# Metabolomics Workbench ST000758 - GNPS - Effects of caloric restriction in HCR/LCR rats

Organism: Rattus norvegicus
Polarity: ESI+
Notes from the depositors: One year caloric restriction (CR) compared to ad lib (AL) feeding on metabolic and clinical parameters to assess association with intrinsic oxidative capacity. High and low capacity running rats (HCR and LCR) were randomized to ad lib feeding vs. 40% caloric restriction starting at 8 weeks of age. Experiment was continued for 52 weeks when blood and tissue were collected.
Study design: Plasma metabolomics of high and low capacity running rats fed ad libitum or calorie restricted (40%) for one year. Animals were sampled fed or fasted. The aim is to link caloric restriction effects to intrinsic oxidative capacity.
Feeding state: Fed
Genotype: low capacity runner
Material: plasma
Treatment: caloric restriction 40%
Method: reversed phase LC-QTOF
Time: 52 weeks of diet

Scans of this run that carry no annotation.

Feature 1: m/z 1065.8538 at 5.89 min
703.5754	100.0
725.5526	41.7
1065.8507	39.3
184.0724	16.4
666.4792	12.2
725.5801	10.0
782.5739	7.6
783.5782	7.6
782.6252	3.8
666.5013	3.5

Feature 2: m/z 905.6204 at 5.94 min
628.5370	100.0
888.5661	20.1
627.5330	18.2
341.3056	3.7
342.3082	2.5

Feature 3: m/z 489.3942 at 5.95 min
489.3934	100.0
429.3709	81.5
177.0916	21.3
131.0853	7.9
411.3611	7.4
149.0950	6.5
165.0921	5.5
345.2839	5.4
401.3776	4.6
289.2191	4.0
137.0953	3.9
373.3091	3.6
233.1516	3.5
191.1420	3.3
247.1756	3.3
317.2473	2.5
383.3553	2.4
261.1875	2.4
317.2793	2.4
163.0774	2.3
347.2990	2.1
401.3396	2.0

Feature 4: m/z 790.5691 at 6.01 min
790.5706	100.0
369.3508	23.1
184.0729	10.2
404.3884	8.4
731.4619	2.8
607.4662	2.3
732.5505	2.2
649.5351	1.6
782.5645	1.5
730.5319	0.6
601.5117	0.6

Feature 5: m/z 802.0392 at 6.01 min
802.0445	100.0
219.1734	28.4
502.3290	16.1
184.0733	10.1
503.3329	8.9
744.5501	7.2
661.9299	4.4
599.5068	3.7
619.4702	3.5
784.5284	3.4
220.1767	3.4
743.4714	3.0
742.5128	2.9
600.5101	2.3
798.5648	1.8
784.5863	1.8
618.5189	1.7
661.4370	1.6
781.8763	1.5
185.0816	1.4
502.2708	1.2
429.3674	1.2

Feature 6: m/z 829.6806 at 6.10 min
770.4786	100.0
646.4864	81.1
645.4813	11.9
624.5034	8.7
769.4744	8.7
184.0730	6.2
826.8828	3.6
146.9823	3.2
771.5757	3.0

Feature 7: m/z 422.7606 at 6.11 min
367.1951	100.0
422.7646	22.9
419.2578	5.4
295.1955	3.6
313.2026	2.7
125.0042	2.4
166.0673	2.4
86.0976	2.1
163.0158	2.0

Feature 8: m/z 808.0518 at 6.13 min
184.0739	100.0
185.0770	22.1
804.9683	5.8
125.0005	5.3
86.0980	2.3

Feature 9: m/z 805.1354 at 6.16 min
184.0737	100.0
621.4817	59.8
782.5664	59.2
784.5714	58.0
745.4755	53.6
622.4842	48.5
746.4793	48.4
717.5905	34.8
783.5629	34.3
785.5768	18.2
783.5880	16.3
786.6106	14.5
600.4995	11.2
185.0779	10.2
599.5101	10.2
785.6020	9.9
784.6034	8.7
746.4411	8.5
783.6165	8.5
622.5132	7.2
769.4742	6.9
746.5313	6.8

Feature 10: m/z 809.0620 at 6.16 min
184.0736	100.0
185.0760	20.9
186.0781	7.5
806.5707	7.3
125.0009	3.3
794.5646	2.0

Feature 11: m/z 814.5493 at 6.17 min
814.5472	100.0
806.5674	35.8
184.0746	9.2
756.5586	7.5
629.5475	4.7
527.3347	3.6
478.3322	3.2
797.5935	2.9
755.5044	2.7
796.6093	2.4
479.3424	1.9
551.3222	1.7
479.3256	1.6
480.3358	1.4
754.5509	1.4
628.5465	1.3
625.5065	1.3
624.4923	1.3
784.5372	1.2
528.3629	1.2
526.3399	1.1
686.4210	1.0

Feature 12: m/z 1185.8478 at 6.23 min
782.5660	100.0
783.5696	44.2
806.5635	36.5
1185.8416	26.9
758.5721	22.2
807.5712	19.4
184.0736	15.8
759.5722	13.7
832.5845	13.0
805.5529	11.2
784.5770	8.3
796.5868	4.7
804.5411	4.1
808.5927	2.3
760.5799	2.2
808.5607	2.1
496.3421	2.0

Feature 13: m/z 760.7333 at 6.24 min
184.0736	100.0
185.0762	58.8
186.0780	37.7
758.1337	18.3
125.0003	7.8
86.0980	3.1
497.3437	3.0
498.3432	2.8
577.5097	2.4

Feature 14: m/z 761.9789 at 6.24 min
184.0738	100.0
185.0768	42.2
186.0782	31.8
187.0803	4.6
759.1406	3.8
125.0003	3.4
758.5660	2.1

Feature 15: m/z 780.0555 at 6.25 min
759.5707	100.0
758.5667	74.4
184.0735	49.7
760.5743	45.3
185.0763	6.6
721.4739	2.6

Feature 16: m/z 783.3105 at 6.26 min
184.0737	100.0
185.0762	36.2
781.0552	13.4
125.0004	6.9
86.0980	2.8
497.3434	2.1
496.3394	2.1

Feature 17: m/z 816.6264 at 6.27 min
758.5674	100.0
816.6189	23.1
184.0735	14.3

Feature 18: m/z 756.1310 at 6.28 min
184.0742	100.0
125.0010	5.6
185.0729	4.6

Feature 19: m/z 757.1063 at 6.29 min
184.0736	100.0
310.7581	16.3
478.3358	13.5
575.5086	13.3
502.3229	8.3
185.0729	6.7
440.2644	5.2
86.0985	2.3

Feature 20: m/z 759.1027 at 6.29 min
184.0734	100.0
185.0756	13.0
125.0001	10.4
756.1338	6.3
86.0980	5.1
757.1294	4.0
184.9625	4.0
496.3385	3.2

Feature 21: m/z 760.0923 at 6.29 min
184.0733	100.0
185.0760	34.8
125.0001	8.5
757.1270	5.3
186.0775	4.9
86.0980	3.9

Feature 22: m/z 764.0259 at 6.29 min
579.5314	100.0
184.0730	11.6
185.0757	4.8
186.0768	4.2
623.5022	3.3
340.2845	2.7
759.5641	2.4
760.5629	2.3

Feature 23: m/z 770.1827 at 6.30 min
580.5362	100.0
581.5397	92.4
758.5662	33.8
759.5657	28.4
579.5317	22.5
184.0728	15.1
753.5533	6.9
752.5458	4.5
760.5717	4.5
721.4733	4.4
502.3280	4.3
722.4805	3.9
598.4879	3.4
597.4839	3.4
761.5770	2.4

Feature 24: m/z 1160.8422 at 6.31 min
758.5648	100.0
1160.8325	92.2
782.5690	92.0
780.5479	60.2
781.5568	42.8
804.5469	37.5
759.5723	28.7
805.5568	14.5
184.0732	13.2
806.5718	13.2
783.5751	12.5
1032.7203	4.1
721.4910	3.9
597.4811	3.9
719.5914	3.6
784.5781	3.3
784.6058	3.0
621.4854	2.8
761.5886	2.8
760.5754	2.7
770.5596	2.4
721.4504	2.4

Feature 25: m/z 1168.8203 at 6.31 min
759.5706	100.0
1168.8232	95.6
758.5678	79.8
760.5745	54.5
784.5803	46.5
785.5844	45.0
786.5904	19.3
761.5777	15.8
783.5750	11.5
184.0738	10.9
782.5705	8.1
762.5808	3.6
808.5811	2.8
809.5963	2.4
810.6015	2.2
787.5798	2.0

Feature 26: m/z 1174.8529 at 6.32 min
758.5669	100.0
808.5820	86.7
782.5646	86.5
759.5706	57.2
783.5671	48.9
784.5817	37.3
809.5871	36.4
1174.8502	31.4
184.0730	21.2
806.5676	7.4
780.5521	7.3
781.5529	7.3
831.5638	7.0
832.5764	6.9
760.5795	6.5
810.5806	6.3
807.5683	4.4
785.5852	4.2
833.5845	3.3
830.5583	3.0
796.5701	2.6
782.6319	2.3

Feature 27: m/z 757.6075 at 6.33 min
184.0736	100.0
579.5383	4.2
185.0780	2.3

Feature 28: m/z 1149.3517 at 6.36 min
758.5656	100.0
782.5674	34.3
759.5708	29.9
1149.3390	20.1
780.5502	8.4
781.5466	8.3
184.0741	6.8
783.5728	4.8
760.5701	3.9
746.5665	2.8
784.5866	2.7
747.5769	2.3

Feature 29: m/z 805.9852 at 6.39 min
785.5888	100.0
784.5850	84.5
184.0741	60.1
786.5897	24.2
747.4929	8.0
623.5005	7.6
185.0777	4.4
758.5711	3.1
759.5709	3.0
747.5713	3.0
746.4846	2.9
622.4921	2.4

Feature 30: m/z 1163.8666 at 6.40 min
784.5843	100.0
785.5867	59.1
758.5674	58.3
759.5734	31.2
184.0743	11.2
786.5897	5.6
760.5785	5.6
783.5756	3.8
782.5651	2.6
809.5865	2.5

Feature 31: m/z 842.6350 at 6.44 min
784.5834	100.0
842.6331	22.1
184.0737	11.1

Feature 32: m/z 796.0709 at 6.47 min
579.5333	100.0
580.5362	37.7
184.0737	30.5
784.5845	22.7
785.5869	17.8
778.5546	10.4
796.0712	9.7
779.5596	5.7
790.5709	4.8
748.4969	2.2
623.4981	2.1

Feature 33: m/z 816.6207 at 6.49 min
758.5667	100.0
184.0735	36.1
808.5804	5.1

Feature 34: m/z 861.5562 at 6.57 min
799.5090	100.0
219.1744	75.5
774.5934	52.9
184.0737	52.3
743.4556	23.9
564.3420	20.7
798.5087	19.5
552.3416	18.6
773.5786	17.4
686.3848	13.1
525.2829	12.2
632.3295	11.3
581.3463	10.3
770.4995	10.1
217.1603	9.5
362.1739	9.3
580.3422	7.9
363.1771	7.7
782.5148	7.6
346.1784	7.2
185.0762	6.7
742.4301	6.0

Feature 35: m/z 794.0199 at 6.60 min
735.5691	100.0
184.0735	87.2
185.0771	11.6
773.5889	10.1
734.5638	8.9
772.5845	8.5
785.5924	6.0
784.5828	5.1
735.4954	3.4
125.0002	2.6
736.5722	2.5
774.5859	2.1
611.4957	2.1

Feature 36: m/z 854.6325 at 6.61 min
796.5811	100.0
854.6437	34.1
184.0731	10.7
767.5720	5.3

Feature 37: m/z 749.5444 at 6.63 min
386.2763	100.0
385.2743	84.6
364.2595	47.4
608.5065	44.3
365.2655	29.9
731.5206	10.6
184.0734	9.4
280.2696	6.1
509.2985	5.5
607.5146	4.8
740.5696	4.7
279.2681	3.5
133.1005	2.6

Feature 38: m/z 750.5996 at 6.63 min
750.5966	100.0
609.5206	23.6
184.0736	14.3
386.2782	1.6
387.2828	1.5
364.2650	0.7
740.5761	0.6
385.2741	0.6
365.2637	0.6

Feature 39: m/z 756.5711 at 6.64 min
734.5685	100.0
697.4765	96.1
735.5701	81.4
573.4849	51.7
184.0732	51.6
551.5051	27.7
146.9815	11.6
369.3517	8.2
754.1146	4.9
736.5695	4.6

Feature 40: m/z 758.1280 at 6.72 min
184.0733	100.0
124.9993	2.6

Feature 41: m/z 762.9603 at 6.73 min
184.0736	100.0
185.0766	43.5
186.0778	19.0
760.1409	7.5
125.0001	4.6

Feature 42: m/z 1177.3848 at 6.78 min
760.5819	100.0
834.5941	59.8
761.5860	15.7
835.6010	9.6
184.0741	7.2
786.6052	3.8
810.6096	2.9
782.5696	2.6
762.5890	2.2
833.5851	2.1
758.5693	2.1
759.5776	2.0

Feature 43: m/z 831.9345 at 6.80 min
811.6024	100.0
810.5997	89.6
184.0740	40.5
812.6052	21.2
185.0769	3.5
773.5072	2.3
649.5159	2.2

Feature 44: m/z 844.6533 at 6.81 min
786.5988	100.0
844.6422	34.4
184.0737	16.0
834.6001	7.3
810.5986	6.3
835.6018	6.0
836.6052	5.3
811.6023	5.0
837.6041	2.6

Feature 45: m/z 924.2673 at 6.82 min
924.2695	100.0
355.0697	28.9
371.0993	22.0
429.0881	21.5
445.1221	10.8
889.2355	6.8
341.0191	6.8
836.6033	5.6
281.0472	5.0
889.2577	3.7
503.0978	3.6
811.5740	2.8
266.9993	2.7
297.0822	2.2
184.0707	2.0
811.6144	2.0
797.5024	2.0
889.2090	1.9
810.6129	1.6
223.0652	1.5
463.1231	1.5
503.1122	1.5

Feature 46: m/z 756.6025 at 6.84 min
369.3542	100.0
184.0730	51.0
703.5576	17.4
371.3608	15.2
335.2236	13.7
370.3522	13.3
615.5515	9.9
317.2093	8.2
721.5596	8.2
353.2333	7.9
525.4277	7.1
721.5820	6.8
352.2178	6.2
703.5967	5.9
659.5347	4.5
203.1739	4.1
367.3359	3.8
603.4908	3.3
287.2737	3.0
371.3851	2.6
370.3700	2.6
125.0001	2.5

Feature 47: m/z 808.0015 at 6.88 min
787.6028	100.0
786.5995	90.8
184.0737	37.9
788.6052	27.4
185.0764	5.2

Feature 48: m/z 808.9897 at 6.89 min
787.6017	100.0
788.6045	92.0
184.0738	64.0
786.5985	47.8
789.6079	41.8
749.5037	26.0
625.5157	17.3
185.0763	9.8
790.6113	6.2
603.5339	5.4
186.0774	3.9
146.9817	2.2

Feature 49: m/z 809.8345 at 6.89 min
184.0737	100.0
786.5983	6.7
750.5118	4.8
626.5189	3.8
807.9962	3.5
124.9998	2.9
787.6033	2.6

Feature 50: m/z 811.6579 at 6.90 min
184.0736	100.0
185.0761	39.1
808.9989	25.1
125.0004	8.0
184.9624	5.7
525.3736	4.7
86.0981	3.4
524.3702	3.2
184.8500	2.2

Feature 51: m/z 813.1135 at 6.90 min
184.0739	100.0
185.0767	22.9
186.0780	8.8
125.0003	3.8
809.9946	2.7
811.6028	2.2

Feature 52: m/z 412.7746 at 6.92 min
319.1942	100.0
412.7802	29.8
337.2086	28.0
323.2193	7.6
86.0981	6.7
98.9879	2.2
341.2378	2.0

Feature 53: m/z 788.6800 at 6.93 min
184.0736	100.0
185.0764	57.9
186.0779	30.6
786.0709	19.2
125.0004	6.0
526.3753	2.6
86.0980	2.5
525.3734	2.5

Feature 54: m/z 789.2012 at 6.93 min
184.0740	100.0
185.0768	31.9
186.0781	17.1
125.0003	3.8
786.5961	2.9
774.5977	2.4
786.0679	2.4
787.0695	2.0

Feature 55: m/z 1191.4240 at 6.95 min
786.5982	100.0
810.5975	50.7
787.6003	16.5
808.5806	6.7
811.5997	6.2
184.0732	5.8
809.5826	5.2
788.6075	2.1

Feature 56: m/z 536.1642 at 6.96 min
536.1649	100.0
281.0515	69.1
503.1074	29.1
519.1371	25.1
415.0362	21.5
299.0626	15.1
326.9655	11.9
341.0175	9.6
147.0661	6.5
221.0839	5.9
149.0453	4.2
265.0259	2.4
344.9821	2.0
73.0487	1.9
223.0676	1.9
207.0336	1.8

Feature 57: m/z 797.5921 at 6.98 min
786.5981	100.0
184.0737	65.4
749.5078	13.1
787.5994	12.8
788.6047	10.7
625.5148	9.6
789.6060	9.0
502.3287	4.3
790.6115	4.0
185.0772	3.0
603.5332	2.5
779.6406	2.0

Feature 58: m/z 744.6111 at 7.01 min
603.5350	100.0
184.0737	27.4

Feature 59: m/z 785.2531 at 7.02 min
184.0739	100.0
761.5912	16.5
185.0776	10.1
783.5723	9.7
726.5071	9.4
782.5739	8.7
643.4516	5.9
507.3506	5.2
219.1741	4.9
502.3449	4.3
783.0655	4.3
760.5825	3.7
506.3544	3.5
762.6027	3.2
604.5401	2.9
369.3575	2.6
443.2571	2.4
760.6104	2.1
740.4701	2.1

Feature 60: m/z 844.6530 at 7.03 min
786.6013	100.0
844.6514	23.8
184.0738	11.0
